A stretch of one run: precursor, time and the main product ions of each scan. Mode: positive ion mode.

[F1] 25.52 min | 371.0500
129.046;3
146.993;4
195.013;9
259.161;13
295.000;4
311.141;5
328.944;45
352.926;13
355.062;100

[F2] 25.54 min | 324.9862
109.059;7
121.073;5
122.990;7
165.141;6
223.165;6
237.268;5
241.159;6
249.111;5
259.324;8
265.096;24
267.136;14
279.210;19
280.134;12
282.199;7
283.141;8
289.254;15
307.307;100
308.211;7

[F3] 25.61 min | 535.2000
194.997;8
231.130;5
312.986;7
341.089;35
341.984;5
363.295;5
376.228;5
404.402;6
447.149;7
472.226;9
474.671;9
475.399;25
477.401;17
490.430;19
499.394;5
516.375;21
517.351;100
518.287;11

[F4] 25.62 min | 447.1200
147.066;4
149.045;39
150.044;6
151.042;16
167.056;9
225.043;6
227.040;7
259.013;10
326.985;8
341.017;10
342.018;12
343.015;74
344.996;3
359.029;22
360.029;13
361.026;100
391.104;6
429.074;5

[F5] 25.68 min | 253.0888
151.092;4
165.209;4
169.014;12
175.186;3
177.119;3
183.137;3
192.890;13
194.982;52
197.146;8
207.224;10
209.108;4
210.177;7
211.006;77
211.891;4
217.138;25
235.123;100

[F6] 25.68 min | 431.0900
98.984;24
149.045;29
150.044;4
151.042;10
167.055;5
208.953;8
210.950;4
225.043;4
311.294;19
326.983;4
341.018;14
342.018;17
343.015;69
359.028;21
360.029;24
361.026;100
431.087;20

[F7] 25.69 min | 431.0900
311.278;10
318.938;4
320.904;9
341.022;20
342.039;24
343.009;100

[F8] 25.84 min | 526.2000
184.042;14
184.952;5
341.293;13
382.458;3
385.317;5
421.336;3
445.332;3
447.164;5
448.243;13
449.081;95
463.415;21
465.211;19
481.384;48
507.377;33
508.344;100
509.387;25

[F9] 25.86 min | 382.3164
103.016;100
175.034;47
322.237;3
323.087;4
336.295;3
337.229;24
341.113;6
347.325;4
364.244;36
365.335;13

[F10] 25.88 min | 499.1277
187.174;12
367.309;18
369.238;13
407.219;11
417.334;15
418.258;13
425.338;11
435.378;23
436.417;49
439.298;25
441.280;15
443.224;53
453.431;46
454.373;72
455.276;10
480.428;28
481.426;100
482.301;18

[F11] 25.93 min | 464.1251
110.981;3
113.061;7
121.048;3
157.131;4
276.121;4
310.361;17
334.161;7
346.281;4
376.313;4
388.071;4
401.320;12
404.389;12
408.246;5
419.215;68
445.456;33
446.346;80
447.117;100
447.869;5

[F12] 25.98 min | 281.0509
123.086;6
137.096;4
151.119;5
155.123;5
165.140;5
169.136;7
179.135;5
193.131;5
207.116;5
221.139;43
223.117;10
225.164;7
235.170;13
245.214;19
253.193;5
262.310;7
263.196;100
264.188;15

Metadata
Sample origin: Mus musculus
Instrument: LTQ Orbitrap Velos
Preparation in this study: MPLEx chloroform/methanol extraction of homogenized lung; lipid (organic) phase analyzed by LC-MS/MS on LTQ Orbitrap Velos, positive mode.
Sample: material: lung; time: 7 days; method: lipidomics LC-MS/MS positive mode, LTQ Orbitrap Velos
Project: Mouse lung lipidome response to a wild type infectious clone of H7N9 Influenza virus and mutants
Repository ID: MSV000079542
